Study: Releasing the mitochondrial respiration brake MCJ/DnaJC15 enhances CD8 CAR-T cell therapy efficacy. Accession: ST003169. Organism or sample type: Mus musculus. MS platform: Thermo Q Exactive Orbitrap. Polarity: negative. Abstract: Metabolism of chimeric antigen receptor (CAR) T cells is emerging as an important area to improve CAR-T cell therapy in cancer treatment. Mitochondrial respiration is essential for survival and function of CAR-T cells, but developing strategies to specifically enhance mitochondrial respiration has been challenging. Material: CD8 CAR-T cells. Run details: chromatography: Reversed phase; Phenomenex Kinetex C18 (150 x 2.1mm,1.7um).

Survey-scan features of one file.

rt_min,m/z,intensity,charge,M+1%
3.75,861.550,3.6e5,1,52
3.75,854.519,3.2e5,1,54
3.75,117.019,3.1e5,-,-
3.75,912.501,3.0e5,1,65
3.75,221.082,2.9e5,-,-
3.75,862.509,2.6e5,1,57
3.75,546.320,2.3e5,-,-
3.75,753.383,2.3e5,-,-
3.75,852.504,2.3e5,1,57
3.75,846.514,1.7e5,-,-
3.75,835.534,1.7e5,-,-
3.75,231.087,1.6e5,-,-
3.75,461.249,1.5e5,-,-
3.75,844.499,1.5e5,-,-
3.75,842.482,1.5e5,1,58
3.75,147.066,1.4e5,-,-
3.75,175.061,1.3e5,-,-
3.75,518.289,1.3e5,-,-
3.75,171.066,1.2e5,-,-
3.75,834.493,1.2e5,-,-
3.75,600.331,1.2e5,-,-
3.75,78.986,1.1e5,-,-
3.75,273.134,1.1e5,-,-
3.75,630.340,1.1e5,-,-
3.75,714.508,1.0e5,-,-
3.75,217.108,9.9e4,-,-
3.75,604.362,9.8e4,-,-
3.75,938.523,9.3e4,-,-
3.75,824.508,8.2e4,-,-
3.75,738.507,7.9e4,-,-
3.75,802.560,6.2e5,1,53
3.75,786.529,5.6e5,1,42
3.75,792.483,5.5e5,1,48
3.75,758.498,5.1e5,1,45
3.75,784.513,4.6e5,1,43
3.75,121.030,4.2e5,-,-
3.75,804.577,3.7e5,1,53
3.75,828.504,3.1e5,1,43
3.75,724.530,2.8e5,1,49
3.75,810.529,2.7e5,1,52
3.75,786.494,2.6e5,1,54
3.75,814.523,2.3e5,-,-
3.75,576.331,2.2e5,-,-
3.75,280.059,1.9e5,-,-
3.75,768.483,1.9e5,1,52
3.75,602.347,1.9e5,-,-
3.75,834.530,1.8e5,-,-
3.75,830.519,1.8e5,1,62
3.75,259.119,1.7e5,-,-
3.75,606.342,1.7e5,-,-
3.75,802.487,1.6e5,1,64
3.75,520.305,1.6e5,-,-
3.75,886.510,1.6e5,-,-
3.75,828.576,1.6e5,-,-
3.75,558.320,1.5e5,-,-
3.75,626.383,1.4e5,-,-
3.75,312.085,1.4e5,-,-
3.75,145.087,1.3e5,-,-
3.75,116.035,1.3e5,-,-
3.75,590.347,1.2e5,-,-
3.75,544.305,1.2e5,-,-
3.75,574.315,1.2e5,-,-
3.75,560.300,1.2e5,-,-
3.75,131.071,1.2e5,-,-
3.75,217.072,1.2e5,-,-
3.75,528.310,1.2e5,-,-
3.75,658.373,1.2e5,-,-
3.75,746.425,1.1e5,-,-
3.75,273.098,1.1e5,-,-
3.75,154.966,1.0e5,-,-
3.75,808.477,1.0e5,-,-
3.75,842.519,9.7e4,-,-
3.75,476.278,9.6e4,-,-
3.75,728.415,9.4e4,-,-
3.75,189.077,9.3e4,-,-
3.75,548.336,7.9e4,-,-
3.75,850.488,7.6e4,-,-
3.75,586.352,7.5e4,-,-
3.75,534.284,7.4e4,-,-
3.76,298.070,4.1e5,-,-
3.76,747.566,3.9e5,-,-
3.76,914.540,3.0e5,-,-
3.76,904.519,2.9e5,1,49
3.76,530.302,2.9e5,1,32
3.76,564.331,2.7e5,1,33
3.76,946.530,2.6e5,1,50
3.76,644.393,2.4e5,-,-
3.76,387.114,2.4e5,-,-
3.76,776.436,2.2e5,-,-
3.76,377.086,1.9e5,-,-
3.76,341.109,1.8e5,-,-
3.76,792.576,1.6e5,-,-
3.76,536.299,1.6e5,-,-
3.76,618.341,1.5e5,-,-
3.76,137.892,1.5e5,-,-
3.76,160.936,1.4e5,-,-
3.76,866.519,1.3e5,-,-
3.76,628.339,1.2e5,-,-
3.76,808.513,1.1e5,-,-
3.76,616.362,1.1e5,-,-
3.76,796.513,1.0e5,-,-
3.76,784.478,9.3e4,-,-
3.76,934.530,7.4e4,-,-
3.76,666.400,3.3e5,1,45
3.76,100.934,2.8e5,-,-
3.76,844.608,2.8e5,-,-
3.76,630.378,1.9e5,-,-
3.76,840.577,1.5e5,1,63
3.76,722.426,1.5e5,-,-
3.76,950.560,1.4e5,-,-
3.76,556.318,1.3e5,-,-
3.76,401.130,1.3e5,-,-
3.76,794.447,9.3e4,-,-
3.76,882.510,6.0e4,-,-
3.77,890.540,6.1e5,1,56
3.77,761.582,4.9e5,1,48
3.77,906.535,3.6e5,1,52
3.77,818.592,3.5e5,1,49
3.77,752.435,2.8e5,1,34
3.77,734.425,2.4e5,-,-
3.77,948.545,2.3e5,1,60
3.77,888.525,2.1e5,1,55
3.77,710.426,2.0e5,-,-
3.77,944.551,1.9e5,1,42
3.77,842.592,1.4e5,1,70
3.77,642.363,1.4e5,-,-
3.77,738.420,1.2e5,-,-
3.77,802.451,1.1e5,-,-
3.77,684.373,1.1e5,-,-
3.77,926.540,1.0e5,-,-
3.77,780.466,7.8e4,-,-
3.77,72.487,7.7e4,-,-
3.77,816.576,6.2e5,1,45
3.77,694.394,5.0e5,1,40
3.77,920.551,4.9e5,1,52
3.77,678.399,4.8e5,1,38
3.77,726.420,3.7e5,1,42
3.77,960.545,3.5e5,1,45
3.77,928.555,3.4e5,1,62
3.77,918.535,3.1e5,1,54
3.77,680.415,3.1e5,-,-
3.77,766.451,2.7e5,1,37
3.77,902.540,2.7e5,1,66
3.77,227.202,2.4e5,-,-
3.77,962.561,2.3e5,1,50
3.77,676.383,2.0e5,-,-
3.77,173.082,2.0e5,-,-
3.77,790.451,1.8e5,1,38
3.77,748.569,1.7e5,-,-
3.77,915.544,1.7e5,1,74
3.77,698.388,1.7e5,1,33
3.77,930.536,1.5e5,1,83
3.77,710.389,1.5e5,-,-
3.77,816.467,1.4e5,-,-
3.77,400.138,1.4e5,-,-
3.77,964.575,1.3e5,-,-
3.77,952.538,1.2e5,-,-
3.77,537.331,1.2e5,-,-
3.77,492.333,1.1e5,-,-
3.77,750.420,1.1e5,-,-
3.77,396.312,1.0e5,-,-
3.77,70.930,9.5e4,-,-
3.77,443.321,8.9e4,-,-
3.77,777.439,8.8e4,-,-
3.77,748.441,8.8e4,-,-
3.77,104.061,7.7e4,-,-
3.77,416.302,6.9e4,-,-
3.77,788.435,6.7e4,-,-
3.77,187.098,3.6e5,-,-
3.77,740.435,2.8e5,1,39
3.77,303.233,2.6e5,-,-
3.77,696.410,2.3e5,-,-
3.77,712.404,2.0e5,-,-
3.77,724.405,1.6e5,-,-
3.77,845.610,1.5e5,-,-
3.77,820.463,1.4e5,1,57
3.77,506.349,1.4e5,-,-
3.77,754.451,1.3e5,-,-
3.77,806.446,1.2e5,-,-
3.77,946.565,1.2e5,1,54
3.77,778.451,9.0e4,-,-
3.77,760.441,8.8e4,-,-
3.77,764.436,8.7e4,-,-
3.78,201.113,1.3e5,-,-
3.78,75.009,1.3e5,-,-
3.78,735.429,8.6e4,-,-
3.78,145.051,3.4e5,-,-
3.78,143.071,1.1e5,-,-
3.78,766.415,9.9e4,-,-
3.78,291.157,6.3e4,-,-
3.79,219.087,2.2e5,-,-
3.79,203.092,1.9e5,-,-
3.79,119.035,1.1e5,-,-
3.79,315.181,9.7e4,-,-
3.79,173.118,7.1e4,-,-
3.79,156.991,6.8e4,-,-
3.79,171.103,3.2e5,-,-
3.79,524.336,2.2e5,1,30
3.79,804.467,9.3e4,-,-
3.79,187.134,7.7e4,-,-
3.79,241.144,6.3e4,-,-
3.80,225.099,2.0e5,-,-
3.80,137.892,1.8e5,-,-
3.80,122.072,1.8e5,-,-
3.80,277.144,1.7e5,-,-
3.80,185.118,1.2e5,-,-
3.80,670.395,1.0e5,-,-
3.80,228.126,9.5e4,-,-
3.80,138.971,7.0e4,-,-
3.80,203.056,6.6e4,-,-
3.80,219.124,6.2e4,-,-
3.80,135.895,5.1e5,-,-
3.80,238.892,3.1e5,-,-
3.80,456.333,3.0e5,1,27
3.80,538.352,2.9e5,-,-
3.80,442.318,2.4e5,-,-
3.80,132.900,2.3e5,-,-
3.80,500.278,1.5e5,-,-
3.80,205.072,1.2e5,-,-
3.80,680.342,1.2e5,-,-
3.80,339.040,1.2e5,-,-
3.80,311.169,1.1e5,-,-
3.80,265.148,1.0e5,-,-
3.80,568.268,1.0e5,-,-
3.80,736.441,9.8e4,-,-
3.80,752.400,9.5e4,-,-
3.80,229.145,9.5e4,-,-
3.80,116.072,6.4e4,-,-
3.80,88.040,6.4e4,-,-
3.80,199.134,6.2e4,-,-
3.81,690.399,5.6e5,1,40
3.81,103.004,2.8e5,-,-
3.81,636.353,2.7e5,1,36
3.81,158.925,2.4e5,-,-
3.81,625.356,2.1e5,-,-
3.81,622.336,1.8e5,1,42
3.81,213.150,1.8e5,-,-
3.81,656.378,1.6e5,-,-
3.81,780.431,1.2e5,-,-
3.81,748.404,1.0e5,-,-
3.81,778.415,9.2e4,-,-
3.81,738.384,8.8e4,-,-
3.81,806.410,8.3e4,-,-
3.81,730.431,7.7e4,-,-
3.81,518.289,7.5e4,-,-
3.81,750.384,7.3e4,-,-
3.81,257.103,7.1e4,-,-
3.81,297.244,6.2e4,-,-
3.81,622.373,4.0e5,1,33
3.81,708.410,3.6e5,1,41
3.81,624.316,3.6e5,-,-
3.81,662.368,3.1e5,1,32
3.81,680.379,3.1e5,1,35
3.81,708.373,2.2e5,1,42
3.81,736.405,2.0e5,1,36
3.81,130.087,1.8e5,-,-
3.81,718.394,1.7e5,1,61
3.81,722.389,1.7e5,-,-
3.81,648.352,1.6e5,-,-
3.81,692.378,1.6e5,1,43
3.81,726.384,1.4e5,-,-
3.81,608.322,1.4e5,-,-
3.81,762.420,1.3e5,-,-
3.81,318.858,1.3e5,-,-
3.81,734.389,1.3e5,-,-
3.81,694.358,1.3e5,-,-
3.81,704.379,1.3e5,-,-
3.81,764.399,1.2e5,-,-
3.81,720.374,1.2e5,-,-
3.81,900.524,1.1e5,-,-
3.81,688.383,1.0e5,-,-
3.81,678.363,1.0e5,-,-
3.81,687.408,1.0e5,-,-
3.81,696.374,8.3e4,-,-
3.81,129.019,8.1e4,-,-
3.81,143.108,8.0e4,-,-
3.81,774.420,8.0e4,-,-
3.81,792.431,7.6e4,-,-
3.81,674.367,7.3e4,-,-
3.81,790.415,7.0e4,-,-
3.81,257.139,6.7e4,-,-
3.81,346.056,6.3e4,-,-
3.81,526.294,6.3e4,-,-
3.81,700.420,5.9e4,-,-
3.82,706.394,3.4e5,1,40
3.82,720.410,3.1e5,1,37
3.82,669.382,2.4e5,-,-
3.82,666.363,2.2e5,-,-
3.82,562.315,1.9e5,1,32
3.82,692.416,1.7e5,-,-
3.82,858.514,1.3e5,-,-
3.82,592.326,1.3e5,-,-
3.82,638.332,1.3e5,-,-
3.82,732.409,1.3e5,-,-
3.82,716.415,1.1e5,-,-
3.82,147.030,1.1e5,-,-
3.82,164.072,1.0e5,-,-
3.82,718.430,1.0e5,-,-
3.82,744.410,9.6e4,1,62
3.82,140.986,9.6e4,-,-
3.82,189.040,8.6e4,-,-
3.82,70.710,8.1e4,-,-
3.82,712.368,8.1e4,-,-
3.82,890.505,7.9e4,-,-
3.82,760.405,7.7e4,-,-
3.82,306.077,7.4e4,-,-
3.82,610.338,7.1e4,-,-
3.82,325.185,6.3e4,-,-
3.82,157.051,6.1e4,-,-
3.82,776.400,6.1e4,-,-
3.82,714.435,6.0e4,-,-
3.82,634.337,5.9e4,-,-
3.82,204.904,5.8e4,-,-
3.82,133.014,3.9e5,-,-
3.82,198.897,3.4e5,-,-
3.82,876.525,2.7e5,1,50
3.82,157.123,2.4e5,-,-
3.82,844.535,1.7e5,1,48
3.82,892.519,1.4e5,1,36
3.82,704.449,1.0e5,-,-
3.82,552.294,9.4e4,-,-
3.82,706.430,8.9e4,-,-
3.82,257.176,2.2e5,-,-
3.82,240.907,1.2e5,-,-
3.82,640.348,9.1e4,-,-
3.82,118.924,7.9e4,-,-
3.82,528.310,6.5e4,-,-
3.82,290.903,6.4e4,-,-
3.83,155.002,4.5e5,-,-
3.83,238.912,2.5e5,-,-
3.83,277.874,1.8e5,-,-
3.83,758.425,1.8e5,-,-
3.83,236.916,1.7e5,-,-
3.83,66.038,1.6e5,-,-
3.83,702.399,1.2e5,1,39
3.83,320.880,1.2e5,-,-
3.83,318.885,1.1e5,-,-
3.83,123.969,9.5e4,-,-
3.83,578.310,9.3e4,-,-
3.83,676.346,9.0e4,-,-
3.83,217.072,8.1e4,-,-
3.83,144.977,6.2e4,-,-
3.83,868.535,6.1e4,-,-
3.83,693.419,6.1e4,-,-
3.83,550.315,6.1e4,-,-
3.83,874.509,3.9e5,1,39
3.83,686.404,2.9e5,-,-
3.83,171.139,2.1e5,-,-
3.83,278.870,1.9e5,-,-
3.83,556.326,1.6e5,-,-
3.83,176.949,1.5e5,-,-
3.83,568.363,1.4e5,-,-
3.83,269.212,1.2e5,-,-
3.83,402.995,1.1e5,-,-
3.83,544.305,1.0e5,-,-
3.83,156.997,8.1e4,-,-
3.83,582.342,6.5e4,-,-
3.83,292.899,6.4e4,-,-
3.84,98.972,6.2e5,-,-
3.84,200.893,3.9e5,-,-
3.84,620.357,3.0e5,1,33
3.84,67.595,2.1e5,-,-
3.84,180.941,1.6e5,-,-
3.84,502.294,1.2e5,-,-
3.84,606.378,9.9e4,-,-
3.84,859.517,8.3e4,1,71
3.84,201.893,7.2e4,-,-
3.84,416.814,6.6e4,-,-
3.84,258.918,6.6e4,-,-
3.84,655.366,6.2e4,-,-
3.84,88.988,3.5e5,-,-
3.84,578.347,3.5e5,1,33
3.84,271.228,1.7e5,-,-
3.84,196.902,1.6e5,-,-
3.84,158.993,7.9e4,-,-
3.84,356.848,7.1e4,-,-
3.84,181.014,7.1e4,-,-
3.85,178.945,3.4e5,-,-
3.85,482.961,1.6e5,-,-
3.85,662.405,1.2e5,1,38
3.85,521.984,9.6e4,-,-
3.85,123.902,8.4e4,-,-
3.85,354.852,8.2e4,-,-
3.85,759.429,7.8e4,-,-
3.85,185.155,6.1e4,-,-
3.85,634.373,5.0e5,1,33
3.85,692.451,2.8e5,1,42
3.85,648.388,2.0e5,1,31
3.85,654.363,1.5e5,-,-
3.85,592.362,1.2e5,1,39
3.85,732.446,9.3e4,-,-
3.85,706.335,7.4e4,-,-
3.85,299.259,7.1e4,-,-
3.85,620.393,6.8e4,-,-
3.85,442.017,6.7e4,-,-
3.85,592.303,6.2e4,-,-
3.85,720.446,6.0e4,-,-
3.86,173.009,1.1e5,-,-
3.86,660.388,1.0e5,-,-
3.86,580.326,1.0e5,-,-
